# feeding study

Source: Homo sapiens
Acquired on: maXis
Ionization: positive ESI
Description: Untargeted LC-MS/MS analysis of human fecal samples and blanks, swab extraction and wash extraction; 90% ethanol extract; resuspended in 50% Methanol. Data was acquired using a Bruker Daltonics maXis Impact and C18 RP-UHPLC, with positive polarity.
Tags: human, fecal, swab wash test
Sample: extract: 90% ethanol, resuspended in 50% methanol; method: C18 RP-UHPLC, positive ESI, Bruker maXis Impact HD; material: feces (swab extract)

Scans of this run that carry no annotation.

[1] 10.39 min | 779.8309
115.074	65
117.090	184
123.040	171
123.079	116
131.069	199
137.056	92
137.096	61
139.074	59
175.131	80
179.104	54
181.082	115
193.081	54
195.099	74
197.077	146
209.077	117
211.095	55
223.093	70
233.173	75
237.110	81
255.119	101
269.135	65
271.112	56
329.155	73
369.185	67
381.187	65
387.194	63
403.192	126
425.211	65
755.491	124
755.820	164
756.156	107
775.837	68
776.175	187
776.509	108
777.399	73
779.828	999

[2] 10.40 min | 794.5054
115.075	99
117.091	167
123.042	142
123.078	140
131.070	197
137.056	96
157.085	65
157.120	84
175.132	141
177.087	61
181.082	114
195.098	122
197.079	121
209.078	119
211.092	77
223.094	88
233.172	69
235.131	61
237.107	105
251.124	61
253.104	68
255.122	130
267.118	74
277.140	79
329.153	121
385.179	82
387.196	86
403.190	63
437.207	65
461.234	65
770.161	126
770.496	169
770.830	60
790.847	182
791.188	155
794.502	999

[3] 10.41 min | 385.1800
95.047	129
97.066	316
99.044	109
109.064	305
109.101	155
121.061	171
121.100	148
123.041	441
123.080	338
124.086	120
125.019	177
125.093	104
133.101	132
135.078	109
137.057	150
137.095	199
138.064	108
139.074	227
153.089	98
159.114	126
163.073	110
164.080	103
165.051	104
169.084	136
179.103	199
181.083	231
183.062	338
193.085	136
195.096	173
197.076	228
237.107	191
253.103	139
253.135	104
255.117	999
295.153	115
385.180	152

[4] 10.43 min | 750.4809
97.064	95
115.075	71
117.091	116
123.041	222
123.078	91
131.069	150
137.056	144
157.123	74
175.131	76
181.083	136
183.059	75
193.083	64
195.098	77
197.076	130
209.076	128
223.092	88
237.108	65
239.127	62
255.118	139
269.132	68
271.116	69
295.149	65
311.146	67
329.156	132
341.153	63
381.182	77
385.180	92
387.196	135
403.194	108
415.192	70
726.134	144
726.471	103
726.808	84
746.821	102
748.505	226
750.477	999

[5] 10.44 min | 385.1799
95.086	161
97.065	198
101.059	131
109.100	154
111.080	141
113.059	152
121.061	206
121.100	111
123.042	444
123.080	459
123.116	111
124.089	108
125.019	117
125.095	132
135.079	133
137.057	216
137.096	209
139.072	207
141.091	105
163.111	107
164.081	107
165.087	104
169.086	111
179.065	218
179.104	149
181.082	331
183.061	454
195.099	203
197.076	231
209.079	135
223.092	143
237.108	242
251.122	127
255.119	999
383.165	112
385.177	110

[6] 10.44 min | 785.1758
115.074	70
117.090	115
123.041	157
123.080	69
131.069	85
137.056	125
175.130	91
181.082	108
183.061	52
193.083	58
195.096	113
197.078	118
209.078	133
221.112	74
223.093	74
233.171	55
237.107	83
251.124	46
253.103	56
255.118	95
267.117	51
295.152	47
311.143	58
329.157	54
341.157	62
367.169	52
381.185	68
397.179	53
403.191	79
411.197	47
425.210	92
427.189	46
427.225	56
443.220	44
483.247	47
785.172	999

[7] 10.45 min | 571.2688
97.064	326
123.040	999
123.079	664
124.086	253
137.057	620
137.094	264
163.072	254
165.049	267
169.085	247
177.088	250
179.068	291
179.105	400
181.083	933
183.060	360
193.081	272
195.098	455
197.077	565
209.078	543
223.091	274
237.107	416
239.126	274
251.124	340
253.102	288
255.119	485
267.117	374
269.135	293
295.151	337
309.128	304
309.166	302
311.146	261
313.158	459
323.145	279
327.137	215
329.153	722
569.295	373
571.268	215

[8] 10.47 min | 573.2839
95.085	270
99.044	200
123.041	873
123.080	603
124.085	270
135.078	208
137.056	626
139.074	290
169.084	310
179.065	300
181.082	625
183.064	278
193.082	287
195.099	552
197.077	558
209.077	406
211.093	321
223.094	267
237.110	356
239.087	218
251.123	252
253.101	243
253.138	230
255.119	576
267.119	238
295.149	338
297.129	238
311.147	411
313.158	447
325.160	362
327.141	231
329.154	999
557.492	202
571.287	299
571.457	292
573.282	271

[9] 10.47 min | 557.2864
97.065	436
113.059	353
121.099	294
123.040	999
123.081	638
124.084	502
137.056	723
137.097	320
139.074	316
177.088	420
179.105	326
181.083	889
193.084	270
195.098	448
197.076	432
209.076	550
211.091	326
223.093	517
235.130	373
237.109	651
239.122	297
251.123	361
253.103	501
253.139	426
255.118	439
267.122	374
281.133	321
293.135	282
295.115	595
309.128	287
311.141	457
313.162	476
353.192	279
369.187	278
555.272	559
557.285	463

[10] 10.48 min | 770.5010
97.064	72
115.075	124
117.091	125
123.042	236
123.080	124
131.070	95
137.055	123
157.120	95
175.131	119
181.082	116
193.085	94
195.098	100
197.077	140
209.078	141
211.093	81
223.092	102
233.172	75
235.128	64
237.107	98
251.121	65
253.103	73
255.118	128
267.120	85
271.114	72
295.150	70
307.146	63
329.157	108
353.155	67
369.186	71
385.183	78
399.199	84
403.194	67
409.220	65
411.193	70
425.209	66
770.498	999

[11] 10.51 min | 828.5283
117.090	124
123.041	119
123.080	96
131.069	230
137.056	108
175.132	127
181.082	87
193.083	56
195.096	68
197.078	117
209.078	96
223.093	84
237.108	64
251.124	51
253.101	65
255.119	104
267.119	82
295.151	63
323.147	53
381.185	56
399.193	59
415.193	56
425.216	56
443.220	60
453.205	58
455.221	57
804.188	134
804.518	142
804.851	94
805.183	59
824.534	106
824.874	223
825.207	137
825.408	53
825.537	88
828.527	999

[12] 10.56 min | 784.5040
97.066	79
99.080	83
115.074	83
117.090	194
123.041	220
123.080	155
131.070	358
137.057	140
139.073	82
175.132	157
181.083	126
183.061	80
195.099	113
197.076	103
209.076	126
235.129	82
237.109	140
251.125	85
255.118	177
271.113	88
329.155	125
341.150	82
369.185	108
387.197	79
403.190	96
425.213	92
427.227	107
443.217	117
760.160	111
760.491	183
760.828	164
761.163	80
780.520	83
780.845	192
781.178	138
784.499	999

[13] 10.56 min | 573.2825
95.085	235
97.065	259
113.058	205
121.100	390
123.039	508
123.079	580
124.085	279
137.056	413
137.096	189
165.091	194
179.067	212
179.103	224
181.082	838
193.079	241
195.097	296
197.078	712
209.076	394
211.093	315
221.117	261
223.091	235
237.109	383
239.087	203
253.102	320
253.141	224
255.117	617
267.121	290
269.130	201
295.110	276
295.149	255
311.145	192
313.161	426
329.152	999
557.482	184
571.268	309
571.461	224
573.289	249

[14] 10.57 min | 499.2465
97.065	407
99.043	242
109.064	236
109.101	240
121.061	291
123.041	999
123.079	483
124.086	501
137.059	418
137.095	355
139.071	325
153.090	295
165.050	256
165.089	246
177.086	252
179.067	286
179.102	388
181.083	700
193.081	298
195.100	426
197.077	395
209.078	321
223.092	434
235.129	400
237.107	519
239.124	231
251.124	238
253.100	259
255.119	465
267.118	439
283.114	203
295.148	353
309.165	231
325.157	241
497.261	376
499.242	381

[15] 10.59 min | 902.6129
97.064	25
99.045	23
113.057	23
115.074	39
117.090	91
123.041	62
123.079	42
131.070	60
137.057	43
139.072	36
175.132	65
177.088	25
179.065	29
181.084	42
186.124	40
191.104	22
195.098	40
197.077	50
209.077	76
211.092	25
233.175	49
239.123	22
251.123	30
253.104	34
255.118	33
267.120	33
311.143	25
313.159	22
323.144	28
411.200	28
455.222	29
471.213	33
483.247	24
501.260	26
529.267	25
902.612	999

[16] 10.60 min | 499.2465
95.085	221
97.065	290
111.080	235
113.060	212
123.041	999
123.080	733
124.085	476
125.093	225
137.057	411
137.095	320
139.073	347
153.052	202
163.073	221
169.086	212
177.087	274
179.066	327
179.104	388
181.082	698
183.060	355
193.082	296
195.101	344
197.078	462
209.077	299
221.114	209
223.091	311
235.127	250
237.108	757
237.146	213
251.124	360
255.120	435
295.148	465
311.146	222
369.186	204
497.232	208
497.265	209
499.246	288

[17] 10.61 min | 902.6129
97.064	21
99.044	28
99.080	28
113.060	23
115.075	40
117.089	72
123.043	29
123.079	50
131.070	67
137.058	38
139.075	23
157.119	23
175.132	62
181.082	47
186.122	32
197.077	37
209.076	48
215.143	37
223.092	28
233.171	33
237.109	44
251.087	23
255.116	29
267.120	23
269.130	28
297.126	24
311.138	26
389.248	26
413.176	21
443.222	28
455.221	34
467.224	24
471.218	21
473.238	24
499.247	24
902.613	999

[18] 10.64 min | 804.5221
97.065	104
115.075	95
117.091	204
123.041	186
123.079	185
123.115	69
131.069	104
137.058	113
157.121	77
165.052	59
175.132	112
179.065	84
179.104	61
181.082	117
183.062	60
193.084	80
193.115	72
195.099	104
197.077	172
209.078	89
223.090	72
233.175	64
237.108	113
251.123	65
253.100	63
255.119	127
295.150	80
311.146	77
385.178	67
387.198	176
403.193	98
415.193	79
441.208	72
443.223	159
459.215	64
804.520	999

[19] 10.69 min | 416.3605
95.085	44
97.065	55
109.064	32
111.080	34
121.101	35
122.070	35
123.042	34
123.080	100
124.085	35
137.058	35
137.093	37
150.066	179
151.074	999
152.080	126
164.082	32
177.090	55
191.105	188
192.108	35
205.120	34
209.079	34
255.119	33
416.362	246

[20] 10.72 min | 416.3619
97.064	214
99.043	124
101.058	66
107.084	70
109.064	137
109.100	71
111.080	113
115.074	92
119.085	132
121.063	54
121.100	123
123.040	175
123.080	331
124.085	109
125.058	57
133.097	71
135.079	56
137.058	92
137.098	121
137.130	54
139.074	68
139.110	102
150.066	178
151.074	999
152.080	91
169.086	156
177.090	80
179.067	56
179.104	128
181.085	80
191.106	188
195.097	91
209.077	206
223.093	84
255.121	133
416.363	158

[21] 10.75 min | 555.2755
97.065	249
109.100	226
121.062	296
123.040	818
123.080	587
124.088	569
137.056	510
139.075	224
177.087	275
179.066	289
179.103	368
181.084	999
183.062	227
193.080	349
195.098	658
197.078	467
207.098	304
209.077	577
221.114	228
223.096	316
237.106	695
239.123	264
251.125	289
255.117	357
265.104	284
267.117	284
295.112	313
295.148	404
309.128	358
311.145	300
313.161	231
329.155	322
551.627	326
552.629	653
553.277	425
555.281	265

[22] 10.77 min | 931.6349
81.031	18
99.080	21
115.075	37
117.090	120
123.041	37
123.079	39
124.085	18
137.056	21
137.104	21
139.075	20
153.089	25
175.133	85
179.104	23
181.083	50
181.120	18
186.121	41
195.099	29
197.076	35
209.077	32
233.174	37
237.106	29
253.137	17
255.117	25
267.120	24
269.134	27
291.211	18
307.152	20
309.127	22
443.224	22
459.218	25
499.248	19
501.261	20
517.253	20
738.500	20
929.473	23
931.635	999

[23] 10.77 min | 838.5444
99.080	67
108.085	59
115.075	68
117.091	192
123.041	111
123.080	103
131.070	97
133.084	51
137.057	91
157.121	82
175.131	218
177.088	52
181.082	73
186.122	58
193.117	54
195.099	79
197.077	111
209.076	64
211.095	62
221.114	57
233.172	76
237.109	62
253.106	67
255.119	87
269.134	76
293.131	55
311.140	50
343.171	51
415.193	74
443.226	62
459.220	62
835.420	54
835.562	117
836.077	89
836.566	75
838.542	999

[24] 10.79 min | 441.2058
95.085	200
97.064	317
107.085	285
109.100	168
111.080	312
113.060	367
121.061	198
121.101	296
123.041	897
123.080	723
123.117	175
124.086	999
133.101	193
137.056	290
137.095	248
139.074	322
159.116	187
163.073	179
177.089	341
179.067	300
179.105	398
181.084	379
183.062	315
193.082	297
195.099	275
197.077	451
209.077	383
223.091	346
235.129	275
237.108	498
251.124	208
253.102	230
255.119	367
267.118	205
311.147	194
439.222	218

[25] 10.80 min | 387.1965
81.070	111
93.070	141
95.048	112
95.086	301
97.065	468
99.043	135
101.058	115
109.064	999
109.100	199
111.043	112
115.074	183
121.101	145
123.041	408
123.079	440
123.115	125
124.085	288
125.094	126
133.101	107
137.055	133
137.097	246
139.072	300
139.110	122
159.116	119
163.112	135
165.087	127
169.084	177
179.106	270
181.083	299
183.062	443
195.097	129
197.076	144
255.118	925
256.124	164
385.178	154
385.342	227
387.196	479

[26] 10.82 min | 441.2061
95.086	202
97.065	283
107.085	153
109.065	217
109.100	246
119.087	136
121.064	172
121.100	230
123.041	453
123.080	641
124.086	999
135.115	153
137.056	166
137.095	279
139.073	160
151.074	148
165.051	162
169.087	115
177.089	215
179.067	148
179.105	165
181.083	442
183.060	193
193.081	157
195.098	125
197.077	185
209.077	262
223.091	160
235.093	110
235.130	195
237.108	290
251.123	140
255.119	257
267.116	115
293.134	112
439.231	115

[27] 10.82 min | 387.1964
83.085	192
95.085	139
97.064	361
101.058	118
109.064	743
109.100	122
113.059	173
115.075	120
119.086	184
121.063	189
121.099	286
123.042	621
123.080	766
133.098	190
137.057	135
137.094	351
138.066	140
139.074	187
139.112	165
149.094	135
159.115	202
163.075	149
165.050	144
167.103	125
169.084	316
179.105	237
181.083	274
183.062	490
195.099	182
197.076	302
237.107	144
255.118	999
385.216	169
385.296	126
385.346	139
387.195	367

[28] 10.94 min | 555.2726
95.084	233
97.065	457
109.064	223
113.058	390
121.063	263
123.041	517
123.080	879
123.115	272
124.086	999
137.057	349
137.096	389
139.076	320
177.088	341
179.066	219
179.105	306
181.083	686
193.083	263
195.098	573
197.078	281
209.078	560
221.113	228
223.092	324
235.129	286
237.107	686
251.123	254
255.119	473
281.137	221
295.112	279
295.150	284
309.129	333
311.145	424
313.160	391
329.154	222
551.629	266
552.631	687
553.292	251

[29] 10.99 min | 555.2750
95.085	232
97.063	256
101.059	171
109.100	179
123.041	406
123.080	751
123.117	163
124.086	999
131.069	199
137.055	249
137.095	247
139.076	279
177.088	222
179.067	241
181.082	441
181.124	164
193.082	163
195.096	179
197.078	336
209.076	282
221.116	210
223.092	252
235.128	243
237.107	403
251.124	202
253.142	204
255.117	200
267.120	230
295.114	220
295.151	303
307.147	189
309.166	195
311.143	171
552.632	411
553.257	191
555.271	181

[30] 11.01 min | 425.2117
95.086	185
97.065	216
99.044	141
107.087	130
109.100	375
111.044	171
111.080	158
113.059	189
121.100	192
123.041	385
123.080	725
123.115	152
124.085	999
137.056	214
137.095	369
138.066	181
139.074	176
165.090	373
169.085	193
175.109	131
177.088	223
179.066	356
179.104	266
181.081	283
183.061	245
193.082	130
195.100	234
209.074	221
235.129	205
237.109	404
251.122	177
293.135	181
295.149	464
423.206	165
423.230	252
425.215	233

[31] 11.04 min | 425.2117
95.085	151
97.064	176
99.041	109
109.101	212
111.080	192
113.059	182
121.062	108
121.101	184
123.041	351
123.081	534
124.086	999
125.059	111
125.092	176
137.096	245
139.073	220
149.133	138
151.073	181
165.091	160
169.086	133
179.066	287
179.105	134
181.083	258
183.061	141
193.083	134
195.096	174
209.077	176
223.093	153
235.128	208
237.108	418
251.125	202
267.118	110
277.139	123
293.137	107
295.149	123
423.199	212
425.208	245

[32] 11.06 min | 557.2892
111.081	365
113.059	221
121.062	226
121.102	202
123.041	758
123.079	999
123.116	189
124.086	966
125.094	195
137.057	211
139.074	379
169.087	258
177.088	324
179.066	252
179.103	450
181.082	434
181.120	239
183.062	282
193.082	338
195.098	554
197.076	382
209.078	403
211.092	209
235.129	269
237.109	556
251.122	236
255.118	489
267.119	207
295.113	266
295.145	325
311.144	243
313.161	341
425.212	264
555.272	300
555.309	224
557.283	217

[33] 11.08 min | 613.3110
99.044	230
109.100	214
123.041	752
123.080	912
124.085	772
137.057	406
137.095	223
139.074	239
167.105	222
169.086	217
179.066	345
179.105	337
181.082	787
183.062	276
193.082	235
195.097	379
197.078	574
209.078	376
223.091	312
237.106	248
251.120	263
253.103	228
255.118	314
267.119	210
279.120	239
295.148	461
307.148	224
309.127	367
309.167	208
311.145	460
313.156	247
323.147	240
325.157	250
329.155	999
341.153	477
611.304	260

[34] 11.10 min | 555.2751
97.064	338
111.080	211
113.059	206
119.085	217
121.064	209
121.100	212
123.041	873
123.080	812
124.086	999
137.056	353
139.075	276
169.085	345
177.088	375
179.067	228
179.103	344
181.083	532
183.062	259
195.098	441
197.076	215
209.077	289
221.115	360
235.130	256
237.109	422
251.126	292
253.101	214
255.119	458
267.119	266
283.113	225
295.113	223
295.147	252
309.130	289
311.145	269
313.158	221
552.631	550
553.295	213
555.272	283

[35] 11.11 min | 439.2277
95.084	186
97.065	180
99.043	116
109.100	199
111.044	133
111.080	172
113.058	131
121.062	172
121.101	177
123.042	283
123.078	337
123.115	173
124.086	999
125.094	162
135.117	132
137.056	213
137.095	189
139.109	130
163.073	124
163.112	150
177.089	144
179.105	120
181.081	177
191.066	149
193.085	187
195.098	123
197.076	131
209.076	242
225.072	111
237.108	173
251.088	137
251.123	177
255.120	125
379.170	107
437.221	261
439.226	251

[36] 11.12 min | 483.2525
97.064	127
99.044	82
101.060	76
109.099	76
111.079	75
121.101	108
123.042	279
123.080	344
123.117	100
124.086	999
125.092	124
137.057	83
137.096	108
161.094	78
165.089	94
167.069	69
169.084	92
177.089	111
179.105	139
181.082	177
193.083	142
195.098	175
197.075	127
209.077	125
221.112	69
223.094	90
235.132	90
237.108	241
237.146	75
251.122	85
255.118	79
293.135	78
295.148	152
309.161	81
481.243	150
483.252	118

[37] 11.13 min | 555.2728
97.064	249
99.043	234
121.100	210
123.042	811
123.080	645
123.116	220
124.085	999
135.116	209
137.056	272
137.096	271
139.073	238
153.051	213
153.090	268
165.089	430
177.087	265
179.105	265
181.083	514
193.082	333
195.100	448
197.078	302
207.097	261
209.076	338
223.093	248
237.107	462
251.125	271
255.119	338
267.117	242
279.121	205
281.133	237
295.152	470
309.128	231
311.144	265
351.176	222
552.630	572
553.292	216
555.269	250

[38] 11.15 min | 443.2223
97.065	269
101.059	147
109.067	182
109.101	348
113.058	165
119.085	169
121.061	171
121.101	217
123.040	608
123.080	852
124.086	999
125.095	209
135.080	153
137.057	314
137.097	416
149.130	160
153.091	175
159.114	188
165.088	148
175.110	165
179.104	247
181.083	398
183.061	273
195.097	233
197.078	523
211.093	152
223.095	205
237.108	427
237.148	151
251.124	172
253.101	180
255.118	504
295.152	215
311.142	164
441.204	181
443.223	173

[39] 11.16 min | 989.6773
87.044	16
97.064	30
99.047	17
99.077	16
108.084	18
109.101	19
115.074	26
117.090	51
123.040	29
123.081	30
139.075	23
157.105	16
157.121	30
175.131	60
181.082	17
186.124	24
195.098	21
197.077	20
209.077	21
215.144	28
223.092	20
233.174	54
255.120	16
271.114	22
279.121	17
285.129	20
295.146	19
389.254	23
499.252	20
505.336	22
563.374	26
577.370	18
622.028	24
679.450	22
987.698	18
989.679	999

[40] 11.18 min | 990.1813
99.081	42
111.081	14
115.075	27
117.091	63
123.040	15
123.080	25
157.105	16
157.120	25
169.085	16
175.130	50
181.085	16
186.123	29
195.098	18
197.078	16
215.137	17
223.093	18
233.174	49
237.112	16
253.102	17
255.119	18
271.119	15
279.157	13
389.251	32
447.287	24
471.219	14
517.253	22
621.410	22
622.038	17
679.454	17
737.506	27
738.515	15
795.543	28
853.578	19
987.207	18
988.672	78
990.180	999
